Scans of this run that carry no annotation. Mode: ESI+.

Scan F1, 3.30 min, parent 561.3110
217.017 100
367.281 17
501.276 22
520.260 4
543.477 2
561.309 12

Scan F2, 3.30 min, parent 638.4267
59.065 42
232.978 4
444.348 3
504.235 4
504.269 28
517.263 11
518.252 25
578.266 22
582.247 35
638.434 100

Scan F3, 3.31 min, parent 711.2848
232.980 4
324.904 10
427.010 100
445.026 11
711.281 66

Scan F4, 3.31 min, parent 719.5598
184.070 4
324.907 2
719.564 100

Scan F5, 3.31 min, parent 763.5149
309.211 7
383.246 14
569.291 8
580.418 4
653.512 2
678.461 2
705.477 7
763.514 100

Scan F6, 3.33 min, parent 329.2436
174.996 5
232.977 3
269.188 3
270.147 10
329.242 100

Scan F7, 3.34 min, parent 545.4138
201.045 5
239.000 3
295.225 4
397.197 2
485.220 20
545.421 100

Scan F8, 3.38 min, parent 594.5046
391.365 12
405.359 6
487.056 5
505.440 2
523.455 7
541.463 5
559.468 100
559.509 5
577.485 64

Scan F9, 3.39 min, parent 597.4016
219.174 100
408.969 2
496.188 7
579.496 14
580.405 10
597.404 59

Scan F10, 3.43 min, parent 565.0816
116.969 4
195.036 27
268.951 4
295.004 3
310.997 5
329.009 12
353.044 4
371.054 100
565.079 7

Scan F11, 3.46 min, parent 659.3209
599.182 1
659.320 100

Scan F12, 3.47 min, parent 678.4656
184.073 11
618.183 8
676.323 9
678.468 100

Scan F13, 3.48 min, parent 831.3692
116.970 3
195.037 22
195.061 4
441.983 9
617.996 11
619.001 3
619.021 15
637.340 39
813.050 6
831.370 100

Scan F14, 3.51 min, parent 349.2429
116.970 6
146.873 4
161.854 4
195.037 8
265.161 10
265.305 15
279.952 10
307.979 68
330.969 16
349.241 100

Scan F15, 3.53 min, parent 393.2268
71.088 5
113.135 4
115.078 11
117.976 4
121.031 5
127.086 4
149.023 100
150.029 12
167.029 2
195.039 13
196.038 4
199.123 5
217.017 13
232.974 3
261.151 6
263.106 4
293.002 5
314.988 6
351.155 7
376.261 22
376.283 4

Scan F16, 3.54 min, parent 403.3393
84.101 5
101.060 5
116.969 5
125.098 5
130.986 16
195.034 11
209.074 14
217.024 8
260.978 31
342.963 15
385.327 100

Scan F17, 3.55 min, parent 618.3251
163.119 5
276.100 25
506.188 42
618.333 100

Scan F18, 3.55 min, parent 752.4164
751.569 4
752.248 11
752.422 100
752.474 44

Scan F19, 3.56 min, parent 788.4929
184.074 35
788.500 100

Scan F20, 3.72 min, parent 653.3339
239.046 2
329.100 6
353.001 4
369.191 29
385.174 6
409.049 5
409.069 7
447.179 6
485.099 2
541.159 54
580.263 4
597.220 100
597.255 7
636.313 4
636.341 6
636.361 6
653.341 10

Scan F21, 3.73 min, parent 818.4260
59.063 4
184.075 3
624.399 11
684.237 11
758.172 3
800.048 12
818.421 100

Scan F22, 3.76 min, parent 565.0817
116.969 3
195.035 21
195.056 5
268.953 8
310.997 3
329.011 16
353.051 3
371.054 100
371.081 7
565.079 15

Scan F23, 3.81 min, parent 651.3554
116.966 6
195.037 27
353.190 15
595.326 3
651.352 100

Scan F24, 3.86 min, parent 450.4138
89.060 5
151.098 16
195.035 18
341.053 5
347.316 100
433.396 16

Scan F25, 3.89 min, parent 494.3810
322.339 32
433.978 18
476.356 10
494.386 100

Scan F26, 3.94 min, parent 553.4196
59.063 26
59.078 5
195.035 8
553.418 100

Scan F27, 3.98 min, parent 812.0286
353.043 3
441.993 26
515.913 7
575.955 8
618.011 100
812.038 13

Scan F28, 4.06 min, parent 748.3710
184.070 5
241.061 3
294.089 6
322.117 4
322.130 3
353.178 2
378.182 7
448.213 4
478.224 1
478.246 1
486.153 2
542.208 18
542.231 4
542.245 2
619.326 1
688.320 1
748.374 100

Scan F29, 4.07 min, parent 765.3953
542.208 58
542.234 11
571.401 7
705.284 13
748.370 100

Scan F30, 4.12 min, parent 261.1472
98.976 100
99.981 40
159.998 7
160.036 47
201.054 30
226.145 32

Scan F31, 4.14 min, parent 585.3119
116.971 14
195.036 100
195.061 4
197.059 2
524.975 3

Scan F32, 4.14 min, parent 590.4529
104.106 6
184.072 6
195.035 11
201.044 9
201.065 2
396.077 15
590.449 100

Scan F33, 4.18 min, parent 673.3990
116.973 5
195.036 79
560.066 18
655.402 26
673.407 100

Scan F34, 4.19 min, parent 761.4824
179.107 5
184.071 9
219.176 49
219.197 2
744.470 2
761.491 100

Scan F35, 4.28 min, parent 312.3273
59.068 1
74.102 4
83.086 1
116.967 4
118.087 42
195.037 7
312.326 100

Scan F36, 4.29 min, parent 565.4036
116.969 5
195.035 31
268.952 4
310.995 6
329.006 14
353.043 3
371.053 100
565.405 8

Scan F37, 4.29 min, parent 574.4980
71.091 2
125.095 11
153.132 9
159.035 13
195.036 23
195.047 7
196.042 11
209.184 4
279.258 4
335.327 19
419.456 26
437.437 35
465.424 62
515.344 29
539.414 12
539.460 100
557.450 60
557.481 62

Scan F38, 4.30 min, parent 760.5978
116.967 1
184.072 25
195.041 10
743.467 8
743.567 4
760.589 100

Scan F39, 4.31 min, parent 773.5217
184.074 54
385.222 34
579.419 42
579.457 100
579.483 38
771.057 29

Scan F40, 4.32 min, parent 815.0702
232.984 5
324.906 14
427.010 45
516.924 4
603.031 78
621.039 100
797.006 3
797.065 83
815.065 18

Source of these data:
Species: Homo sapiens
Sample: method: QTOF positive mode; material: plasma
Study: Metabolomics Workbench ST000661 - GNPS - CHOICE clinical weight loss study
